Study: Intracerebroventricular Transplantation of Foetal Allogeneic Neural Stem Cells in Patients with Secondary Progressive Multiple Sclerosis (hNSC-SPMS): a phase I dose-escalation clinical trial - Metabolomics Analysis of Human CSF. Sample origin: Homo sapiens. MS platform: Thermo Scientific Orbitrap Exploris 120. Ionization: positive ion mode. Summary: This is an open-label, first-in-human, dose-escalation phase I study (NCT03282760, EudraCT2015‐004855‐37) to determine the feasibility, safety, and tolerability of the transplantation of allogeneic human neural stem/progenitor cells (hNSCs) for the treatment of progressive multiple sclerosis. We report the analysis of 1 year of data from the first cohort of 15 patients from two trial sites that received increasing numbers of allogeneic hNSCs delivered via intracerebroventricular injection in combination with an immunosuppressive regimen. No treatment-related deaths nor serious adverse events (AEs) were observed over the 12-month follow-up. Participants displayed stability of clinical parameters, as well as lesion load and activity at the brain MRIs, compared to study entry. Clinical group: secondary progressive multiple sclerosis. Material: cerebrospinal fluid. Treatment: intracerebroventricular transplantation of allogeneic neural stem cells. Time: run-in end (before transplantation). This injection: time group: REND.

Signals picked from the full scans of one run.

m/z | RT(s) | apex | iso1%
177.981 | 228 | 3.7e5 | -
91.009 | 228 | 3.6e5 | -
197.001 | 228 | 3.3e5 | -
506.361 | 228 | 3.2e5 | -
444.764 | 228 | 3.1e5 | -
161.995 | 228 | 3.0e5 | -
120.526 | 228 | 2.9e5 | -
113.528 | 228 | 2.9e5 | -
128.951 | 228 | 2.6e5 | -
228.008 | 228 | 2.6e5 | -
296.538 | 228 | 2.4e5 | -
354.932 | 228 | 2.4e5 | -
414.763 | 228 | 2.3e5 | -
784.586 | 228 | 2.2e5 | -
479.723 | 228 | 2.2e5 | -
160.970 | 228 | 2.1e5 | -
147.970 | 228 | 1.8e5 | -
211.011 | 228 | 1.7e5 | -
419.756 | 229 | 6.2e5 | 50
299.879 | 229 | 5.9e5 | -
399.770 | 229 | 5.5e5 | -
68.495 | 229 | 5.4e5 | -
119.523 | 229 | 5.3e5 | -
399.758 | 229 | 5.0e5 | -
108.518 | 229 | 4.0e5 | -
412.777 | 229 | 3.9e5 | -
175.492 | 229 | 3.9e5 | -
70.013 | 229 | 3.4e5 | -
445.772 | 229 | 3.2e5 | -
333.048 | 229 | 3.1e5 | -
101.010 | 229 | 3.0e5 | -
315.891 | 229 | 2.9e5 | -
107.518 | 229 | 2.7e5 | -
317.890 | 229 | 2.6e5 | -
113.518 | 229 | 2.5e5 | -
794.607 | 229 | 2.2e5 | -
208.015 | 229 | 2.1e5 | -
91.028 | 229 | 2.0e5 | -
119.516 | 229 | 2.0e5 | -
69.994 | 229 | 1.9e5 | -
860.511 | 229 | 1.7e5 | -
167.963 | 229 | 7.9e5 | -
130.958 | 229 | 7.5e5 | -
104.008 | 229 | 7.4e5 | -
169.977 | 229 | 6.4e5 | -
424.767 | 229 | 5.6e5 | 41
213.011 | 229 | 5.1e5 | -
174.983 | 229 | 4.8e5 | -
117.960 | 229 | 4.8e5 | -
313.894 | 229 | 4.6e5 | -
406.748 | 229 | 4.4e5 | -
169.960 | 229 | 4.2e5 | -
92.504 | 229 | 4.2e5 | -
116.517 | 229 | 3.9e5 | -
132.955 | 229 | 3.7e5 | -
122.525 | 229 | 3.4e5 | -
411.759 | 229 | 3.2e5 | -
78.999 | 229 | 3.0e5 | -
77.001 | 229 | 2.7e5 | -
169.006 | 229 | 2.6e5 | -
125.964 | 229 | 2.6e5 | -
166.991 | 229 | 2.5e5 | -
119.514 | 229 | 2.4e5 | -
81.996 | 229 | 2.1e5 | -
114.558 | 229 | 2.1e5 | -
131.035 | 229 | 6.8e5 | -
121.958 | 229 | 6.5e5 | -
95.003 | 229 | 5.2e5 | -
115.517 | 229 | 4.9e5 | -
433.799 | 229 | 4.7e5 | -
162.984 | 229 | 4.2e5 | -
215.008 | 229 | 3.7e5 | -
134.954 | 229 | 3.3e5 | -
123.955 | 229 | 3.2e5 | -
125.954 | 229 | 2.9e5 | -
193.504 | 229 | 2.7e5 | -
165.983 | 229 | 2.5e5 | -
391.284 | 229 | 2.3e5 | -
150.996 | 229 | 2.3e5 | -
414.258 | 229 | 2.0e5 | -
82.994 | 229 | 1.7e5 | -
115.516 | 230 | 7.7e5 | -
413.780 | 230 | 5.2e5 | -
164.981 | 230 | 3.1e5 | -
758.570 | 230 | 2.2e5 | -
422.267 | 230 | 2.1e5 | -
254.645 | 230 | 2.0e5 | -
281.248 | 230 | 1.7e5 | -
78.500 | 230 | 2.8e5 | -
415.261 | 230 | 2.0e5 | -
119.517 | 230 | 1.9e5 | -
184.989 | 230 | 1.8e5 | -
535.171 | 230 | 1.7e5 | -
131.023 | 230 | 1.5e5 | -
768.591 | 230 | 1.5e5 | -
108.023 | 230 | 3.8e5 | -
181.996 | 230 | 3.7e5 | -
105.016 | 230 | 3.1e5 | -
163.984 | 230 | 2.7e5 | -
131.022 | 230 | 2.4e5 | -
668.178 | 230 | 2.1e5 | -
261.465 | 230 | 1.8e5 | -
164.994 | 230 | 1.8e5 | -
248.649 | 230 | 1.7e5 | -
178.991 | 230 | 5.4e5 | -
203.081 | 230 | 2.9e5 | -
72.937 | 230 | 2.2e5 | -
67.996 | 230 | 2.0e5 | -
117.025 | 230 | 1.9e5 | -
69.495 | 230 | 1.9e5 | -
406.338 | 230 | 1.5e5 | -
79.018 | 230 | 1.4e5 | -
149.988 | 231 | 5.8e5 | -
249.939 | 231 | 3.4e5 | -
140.951 | 231 | 1.9e5 | -
279.900 | 231 | 1.8e5 | -
101.011 | 231 | 1.7e5 | -
429.089 | 231 | 1.5e5 | -
355.876 | 231 | 1.3e5 | -
131.035 | 231 | 4.9e5 | -
555.176 | 231 | 3.1e5 | -
329.919 | 231 | 2.1e5 | -
702.214 | 231 | 1.9e5 | -
235.206 | 231 | 1.6e5 | -
154.967 | 231 | 3.6e5 | -
521.136 | 231 | 2.6e5 | -
405.824 | 231 | 1.5e5 | -
133.975 | 231 | 1.4e5 | -
520.139 | 231 | 4.2e5 | -
282.279 | 231 | 2.1e5 | -
160.006 | 231 | 1.8e5 | -
114.967 | 232 | 7.5e5 | -
119.029 | 232 | 7.3e5 | -
556.174 | 232 | 2.3e5 | -
456.168 | 232 | 2.0e5 | -
364.798 | 232 | 1.4e5 | -
117.027 | 232 | 1.3e5 | -
172.006 | 232 | 8.0e5 | -
188.000 | 232 | 5.6e5 | -
97.969 | 232 | 3.1e5 | -
137.038 | 232 | 2.7e5 | -
251.935 | 232 | 2.4e5 | -
334.046 | 232 | 1.4e5 | -
279.542 | 232 | 1.3e5 | -
299.633 | 232 | 3.5e5 | -
300.055 | 232 | 3.0e5 | -
270.106 | 232 | 2.3e5 | -
110.008 | 232 | 2.1e5 | -
113.029 | 232 | 1.7e5 | -
132.976 | 232 | 1.3e5 | -
407.820 | 233 | 2.8e5 | -
121.065 | 233 | 1.8e5 | -
744.862 | 233 | 1.6e5 | -
89.003 | 233 | 1.6e5 | -
594.159 | 233 | 2.8e5 | -
83.060 | 233 | 2.2e5 | -
119.517 | 233 | 2.0e5 | -
249.593 | 233 | 1.8e5 | -
338.342 | 233 | 1.5e5 | -
149.988 | 233 | 3.7e5 | -
150.014 | 233 | 3.6e5 | -
890.712 | 233 | 3.3e5 | -
835.793 | 233 | 4.3e5 | -
593.158 | 233 | 4.3e5 | -
737.509 | 233 | 2.7e5 | -
127.979 | 233 | 2.3e5 | -
213.983 | 233 | 1.5e5 | -
174.953 | 234 | 5.3e5 | -
835.730 | 234 | 3.1e5 | -
98.016 | 234 | 2.6e5 | -
113.029 | 234 | 1.7e5 | -
955.193 | 234 | 5.9e5 | -
173.030 | 234 | 5.0e5 | -
891.712 | 234 | 2.8e5 | -
277.860 | 234 | 1.7e5 | -
196.994 | 234 | 1.4e5 | -
273.097 | 234 | 1.4e5 | -
891.646 | 234 | 5.0e5 | -
296.038 | 234 | 3.9e5 | -
785.924 | 234 | 2.3e5 | -
101.011 | 234 | 1.8e5 | -
829.572 | 234 | 1.6e5 | -
247.943 | 234 | 1.3e5 | -
318.887 | 234 | 4.3e5 | -
954.050 | 234 | 3.6e5 | -
890.512 | 234 | 3.5e5 | -
955.477 | 234 | 2.5e5 | -
285.242 | 234 | 1.3e5 | -
954.192 | 235 | 3.2e5 | -
737.732 | 235 | 2.8e5 | -
955.263 | 235 | 4.1e5 | -
787.042 | 235 | 3.1e5 | -
327.253 | 235 | 1.9e5 | -
737.621 | 235 | 1.7e5 | -
119.029 | 235 | 5.0e5 | -
282.910 | 235 | 2.4e5 | -
480.157 | 235 | 1.6e5 | -
168.999 | 235 | 1.1e5 | -
756.496 | 235 | 4.3e5 | -
891.846 | 235 | 3.5e5 | -
193.989 | 235 | 2.0e5 | -
891.981 | 235 | 1.7e5 | -
259.894 | 235 | 1.5e5 | -
891.512 | 236 | 5.2e5 | -
91.009 | 236 | 1.4e5 | -
78.500 | 236 | 1.4e5 | -
151.035 | 236 | 1.2e5 | -
953.907 | 236 | 3.0e5 | -
199.029 | 236 | 1.9e5 | -
117.026 | 236 | 1.2e5 | -
835.859 | 237 | 4.4e5 | -
119.029 | 237 | 4.0e5 | -
834.919 | 237 | 3.1e5 | -
955.048 | 237 | 2.5e5 | -
259.029 | 237 | 1.9e5 | -
786.865 | 237 | 1.5e5 | -
786.807 | 237 | 1.9e5 | -
108.518 | 237 | 1.4e5 | -
954.122 | 237 | 2.1e5 | -
196.994 | 237 | 1.4e5 | -
103.956 | 237 | 1.4e5 | -
340.285 | 237 | 1.2e5 | -
287.980 | 237 | 1.5e5 | -
635.149 | 237 | 1.1e5 | -
891.714 | 238 | 3.3e5 | -
955.407 | 238 | 2.5e5 | -
197.001 | 238 | 1.5e5 | -
836.175 | 238 | 1.4e5 | -
259.894 | 238 | 1.3e5 | -
123.040 | 238 | 1.0e5 | -
891.780 | 238 | 3.0e5 | -
191.001 | 238 | 1.2e5 | -
181.995 | 238 | 1.8e5 | -
129.536 | 238 | 1.3e5 | -
133.975 | 238 | 1.1e5 | -
203.086 | 238 | 1.7e5 | -
296.538 | 238 | 1.6e5 | -
955.332 | 238 | 1.6e5 | -
119.514 | 238 | 1.1e5 | -
114.517 | 238 | 1.1e5 | -
303.904 | 238 | 8.5e4 | -
145.035 | 239 | 3.1e5 | -
127.979 | 239 | 1.5e5 | -
140.068 | 239 | 1.3e5 | -
890.246 | 239 | 9.7e4 | -
131.023 | 239 | 8.5e4 | -
115.964 | 239 | 8.2e5 | -
249.593 | 239 | 2.1e5 | -
147.984 | 239 | 1.5e5 | -
111.530 | 239 | 1.4e5 | -
150.996 | 239 | 1.3e5 | -
247.468 | 239 | 8.8e4 | -
88.076 | 239 | 8.4e4 | -
119.029 | 239 | 3.5e5 | -
108.015 | 239 | 3.4e5 | -
102.010 | 239 | 1.2e5 | -
90.509 | 239 | 8.7e4 | -
190.071 | 240 | 9.6e4 | -
213.946 | 240 | 1.4e5 | -
333.547 | 240 | 1.1e5 | -
92.504 | 240 | 1.1e5 | -
224.992 | 240 | 6.8e4 | -
119.029 | 240 | 3.8e5 | -
113.518 | 240 | 1.8e5 | -
131.930 | 240 | 1.0e5 | -
170.488 | 240 | 9.0e4 | -
94.547 | 240 | 7.9e4 | -
285.206 | 240 | 6.2e4 | -
111.023 | 240 | 2.9e5 | -
138.480 | 240 | 9.0e4 | -
448.117 | 240 | 8.6e4 | -
169.006 | 240 | 7.6e4 | -
158.081 | 240 | 5.8e4 | -
181.996 | 241 | 1.5e5 | -
669.175 | 241 | 1.1e5 | -
538.150 | 241 | 7.9e4 | -
103.009 | 241 | 7.8e4 | -
704.213 | 241 | 5.6e4 | -
77.001 | 241 | 1.2e5 | -
259.894 | 241 | 9.9e4 | -
114.517 | 241 | 9.8e4 | -
196.994 | 241 | 8.3e4 | -
78.500 | 241 | 7.9e4 | -
191.001 | 241 | 7.7e4 | -
288.892 | 241 | 7.5e4 | -
177.980 | 241 | 7.3e4 | -
117.025 | 241 | 6.6e4 | -
156.991 | 241 | 6.8e5 | -
98.016 | 241 | 2.3e5 | -
83.536 | 241 | 1.1e5 | -
78.999 | 241 | 1.0e5 | -
354.932 | 241 | 7.9e4 | -
537.150 | 242 | 1.8e5 | -
227.983 | 242 | 1.3e5 | -
295.883 | 242 | 9.4e4 | -
259.528 | 242 | 9.0e4 | -
611.169 | 242 | 8.8e4 | -
251.935 | 242 | 6.2e4 | -
101.010 | 242 | 1.1e5 | -
188.979 | 242 | 6.6e4 | -
115.964 | 242 | 7.6e5 | -
83.038 | 242 | 9.7e4 | -
110.512 | 242 | 7.0e4 | -
101.012 | 243 | 9.5e4 | -
76.039 | 243 | 7.9e4 | -
90.510 | 243 | 7.8e4 | -
247.468 | 243 | 9.4e4 | -
163.984 | 243 | 8.9e4 | -
355.284 | 243 | 8.1e4 | -
160.973 | 243 | 8.0e4 | -
342.308 | 243 | 8.0e4 | -
373.105 | 243 | 7.3e4 | -
741.196 | 243 | 6.7e4 | -
78.500 | 243 | 8.4e4 | -
224.128 | 243 | 5.7e4 | -
554.176 | 243 | 6.7e5 | -
119.029 | 243 | 2.4e5 | -
297.037 | 243 | 1.0e5 | -
120.025 | 243 | 6.7e4 | -
105.954 | 243 | 6.2e4 | -
109.524 | 244 | 3.0e5 | -
113.029 | 244 | 1.3e5 | -
142.991 | 244 | 8.4e4 | -
169.998 | 244 | 8.2e4 | -
119.517 | 244 | 7.7e4 | -
74.060 | 244 | 6.3e4 | -
156.991 | 244 | 5.7e5 | -
119.029 | 244 | 2.5e5 | -
147.970 | 244 | 1.9e5 | -
115.017 | 244 | 9.8e4 | -
79.018 | 244 | 8.1e4 | -
261.465 | 244 | 6.7e4 | -
537.166 | 244 | 5.6e4 | -
356.069 | 244 | 4.9e4 | -
119.014 | 244 | 4.9e5 | -
94.003 | 244 | 9.3e4 | -
78.500 | 244 | 8.0e4 | -
535.171 | 244 | 6.9e4 | -
583.208 | 244 | 6.2e4 | -
173.985 | 244 | 6.0e4 | -
234.634 | 245 | 1.1e5 | -
213.946 | 245 | 8.7e4 | -
94.547 | 245 | 6.8e4 | -
404.816 | 245 | 8.0e4 | -
217.999 | 245 | 7.1e4 | -
115.039 | 245 | 5.7e4 | -
329.919 | 245 | 5.3e4 | -
93.004 | 245 | 1.8e5 | -
429.089 | 245 | 1.3e5 | -
156.976 | 245 | 1.2e5 | -
119.517 | 245 | 8.1e4 | -
522.137 | 245 | 7.4e4 | -
111.985 | 245 | 6.0e4 | -
155.987 | 245 | 5.9e4 | -
299.079 | 245 | 5.5e4 | -
114.017 | 245 | 2.2e5 | -
113.029 | 245 | 8.9e4 | -
91.009 | 245 | 8.0e4 | -
135.970 | 245 | 5.1e4 | -
107.020 | 246 | 3.2e5 | -
113.528 | 246 | 1.1e5 | -
110.542 | 246 | 7.7e4 | -
201.984 | 246 | 7.3e4 | -
190.071 | 246 | 7.2e4 | -
561.129 | 246 | 5.7e4 | -
101.096 | 246 | 5.4e4 | -
269.248 | 246 | 5.2e4 | -
172.996 | 246 | 7.0e4 | -
704.212 | 246 | 6.3e4 | -
130.979 | 246 | 5.6e4 | -
98.014 | 247 | 4.6e5 | -
113.030 | 247 | 1.1e5 | -
75.100 | 247 | 5.9e4 | -
90.510 | 247 | 5.2e4 | -
115.522 | 247 | 5.0e4 | -
176.972 | 247 | 5.6e5 | -
204.967 | 247 | 1.2e5 | -
131.035 | 247 | 8.4e4 | -
155.987 | 247 | 7.1e4 | -
596.156 | 247 | 5.6e4 | -
109.516 | 247 | 5.1e4 | -
160.984 | 247 | 4.8e4 | -
159.962 | 247 | 1.1e5 | -
184.961 | 247 | 7.4e4 | -
114.961 | 247 | 7.1e4 | -
104.071 | 247 | 6.0e4 | -
117.935 | 247 | 5.7e4 | -
78.500 | 247 | 5.6e4 | -
254.220 | 247 | 5.0e4 | -
111.023 | 247 | 1.6e5 | -
79.018 | 247 | 8.7e4 | -
270.106 | 247 | 5.6e4 | -
427.221 | 247 | 5.2e4 | -
684.204 | 247 | 4.9e4 | -
108.518 | 248 | 1.3e5 | -
197.992 | 248 | 7.3e4 | -
69.495 | 248 | 6.5e4 | -
120.526 | 248 | 7.6e4 | -
267.268 | 248 | 5.7e4 | -
334.047 | 248 | 5.6e4 | -
